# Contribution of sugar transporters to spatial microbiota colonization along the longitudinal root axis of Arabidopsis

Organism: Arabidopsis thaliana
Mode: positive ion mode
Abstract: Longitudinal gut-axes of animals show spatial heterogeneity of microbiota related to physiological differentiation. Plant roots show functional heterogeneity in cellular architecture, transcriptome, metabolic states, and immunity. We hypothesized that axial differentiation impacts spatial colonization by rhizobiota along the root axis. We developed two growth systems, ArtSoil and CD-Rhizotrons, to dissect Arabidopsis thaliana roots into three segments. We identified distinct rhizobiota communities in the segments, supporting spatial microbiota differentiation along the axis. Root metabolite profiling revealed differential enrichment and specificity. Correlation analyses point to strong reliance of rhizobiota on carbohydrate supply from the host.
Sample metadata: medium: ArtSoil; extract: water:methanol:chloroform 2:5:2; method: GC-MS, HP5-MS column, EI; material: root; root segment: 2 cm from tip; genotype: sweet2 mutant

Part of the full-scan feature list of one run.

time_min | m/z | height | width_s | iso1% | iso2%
14.29 | 219.0 | 3.9e3 | 5 | - | -
14.29 | 332.1 | 3.9e3 | 2 | - | -
14.29 | 190.1 | 3.7e3 | 2 | - | -
14.29 | 347.1 | 3.6e3 | 2 | 27 | 16
14.29 | 256.0 | 2.5e3 | 2 | - | -
14.29 | 61.0 | 2.5e3 | 3 | - | -
14.29 | 128.0 | 2.4e3 | 3 | - | -
14.29 | 378.1 | 2.4e3 | 2 | - | -
14.29 | 259.0 | 2.4e3 | 2 | - | -
14.29 | 184.0 | 2.2e3 | 2 | - | -
14.29 | 168.0 | 2.2e3 | 2 | - | -
14.29 | 260.0 | 2.0e3 | 2 | - | -
14.29 | 202.0 | 2.0e3 | 2 | - | -
14.29 | 242.0 | 1.8e3 | 2 | - | -
14.29 | 169.0 | 1.7e3 | 2 | - | -
14.29 | 154.0 | 1.7e3 | 2 | - | -
14.29 | 192.0 | 2.4e3 | 2 | - | -
14.29 | 392.1 | 1.9e3 | 2 | - | -
14.29 | 161.0 | 1.8e3 | 3 | - | -
14.29 | 183.0 | 1.7e3 | 2 | - | -
14.29 | 333.0 | 1.6e3 | 4 | - | -
14.32 | 160.0 | 2.3e3 | 4 | - | -
14.33 | 275.1 | 3.5e3 | 2 | - | -
14.36 | 264.1 | 6.8e3 | 2 | 26 | 12
14.37 | 279.1 | 1.6e3 | 2 | - | -
14.39 | 281.0 | 3.6e3 | 2 | 25 | 22
14.39 | 295.1 | 3.2e3 | 2 | 32 | 24
14.39 | 159.0 | 2.3e3 | 2 | - | -
14.39 | 369.1 | 1.6e3 | 2 | 40 | 21
14.39 | 271.0 | 2.6e3 | 2 | - | -
14.39 | 221.0 | 8.1e3 | 2 | 22 | 14
14.39 | 335.1 | 5.5e3 | 2 | - | -
14.39 | 242.0 | 2.9e3 | 2 | - | -
14.39 | 336.1 | 2.2e3 | 2 | - | -
14.40 | 247.1 | 4.6e3 | 2 | - | -
14.40 | 243.1 | 3.4e3 | 2 | - | -
14.40 | 347.1 | 1.8e3 | 2 | - | -
14.42 | 345.1 | 2.6e3 | 3 | 36 | -
14.44 | 227.1 | 3.7e3 | 2 | - | -
14.44 | 84.0 | 2.9e3 | 2 | - | -
14.44 | 156.0 | 2.8e3 | 2 | - | -
14.44 | 202.0 | 2.4e3 | 1 | - | -
14.44 | 213.1 | 1.3e4 | 2 | 21 | -
14.47 | 130.0 | 5.7e3 | 4 | - | -
14.47 | 349.2 | 1.1e4 | 1 | 33 | 15
14.47 | 246.1 | 6.6e3 | 4 | - | -
14.48 | 233.1 | 2.0e3 | 2 | - | -
14.51 | 245.1 | 8.6e3 | 2 | - | -
14.51 | 258.0 | 2.1e3 | 2 | - | -
14.51 | 176.0 | 1.8e3 | 3 | - | -
14.52 | 102.1 | 2.7e3 | 3 | - | -
14.53 | 84.0 | 3.6e3 | 3 | - | -
14.53 | 334.1 | 4.4e3 | 2 | - | -
14.53 | 163.0 | 3.8e3 | 2 | - | -
14.53 | 230.0 | 3.8e3 | 2 | - | -
14.53 | 244.1 | 3.7e3 | 2 | - | -
14.53 | 145.0 | 2.7e3 | 3 | - | -
14.53 | 302.1 | 2.2e3 | 2 | - | -
14.53 | 242.0 | 2.2e3 | 2 | - | -
14.53 | 235.1 | 2.1e3 | 2 | - | -
14.53 | 191.1 | 1.4e4 | 2 | 22 | 14
14.53 | 204.1 | 1.4e4 | 2 | - | -
14.53 | 129.0 | 1.3e4 | 3 | - | -
14.53 | 172.1 | 1.2e4 | 2 | - | -
14.53 | 89.0 | 9.0e3 | 3 | 13 | -
14.53 | 201.1 | 8.4e3 | 2 | - | -
14.53 | 231.1 | 7.3e3 | 3 | 26 | -
14.53 | 202.1 | 7.1e3 | 2 | - | -
14.53 | 190.0 | 5.9e3 | 2 | - | -
14.53 | 262.1 | 4.8e3 | 2 | - | -
14.53 | 175.0 | 4.5e3 | 3 | - | -
14.53 | 221.1 | 4.4e3 | 2 | - | -
14.53 | 101.0 | 4.0e3 | 4 | - | -
14.53 | 256.1 | 3.9e3 | 2 | - | -
14.53 | 203.0 | 3.7e3 | 2 | - | -
14.53 | 114.0 | 3.2e3 | 2 | - | -
14.53 | 276.1 | 3.0e3 | 2 | - | -
14.53 | 333.1 | 2.8e3 | 2 | - | -
14.53 | 319.1 | 2.7e3 | 2 | - | -
14.53 | 350.1 | 2.4e3 | 2 | 39 | 22
14.53 | 260.0 | 2.0e3 | 2 | - | -
14.53 | 161.0 | 1.6e3 | 2 | - | -
14.53 | 293.0 | 1.6e3 | 2 | - | -
14.54 | 335.1 | 9.6e3 | 2 | 37 | 21
14.54 | 263.1 | 8.8e3 | 2 | 26 | 18
14.54 | 291.1 | 6.5e3 | 2 | - | -
14.54 | 216.1 | 4.0e3 | 2 | - | -
14.54 | 288.1 | 2.9e3 | 3 | - | -
14.54 | 177.0 | 2.8e3 | 2 | - | -
14.54 | 318.1 | 2.5e3 | 3 | - | -
14.54 | 214.0 | 2.5e3 | 3 | - | -
14.54 | 330.1 | 2.3e3 | 2 | - | -
14.54 | 215.1 | 1.8e3 | 2 | - | -
14.54 | 144.0 | 1.7e3 | 5 | - | -
14.54 | 303.1 | 1.8e3 | 2 | - | -
14.59 | 292.1 | 1.5e4 | 2 | 32 | 17
14.59 | 305.1 | 1.1e4 | 2 | - | -
14.59 | 220.1 | 6.6e3 | 2 | - | -
14.59 | 221.1 | 4.5e3 | 4 | - | -
14.59 | 306.1 | 4.3e3 | 2 | - | -
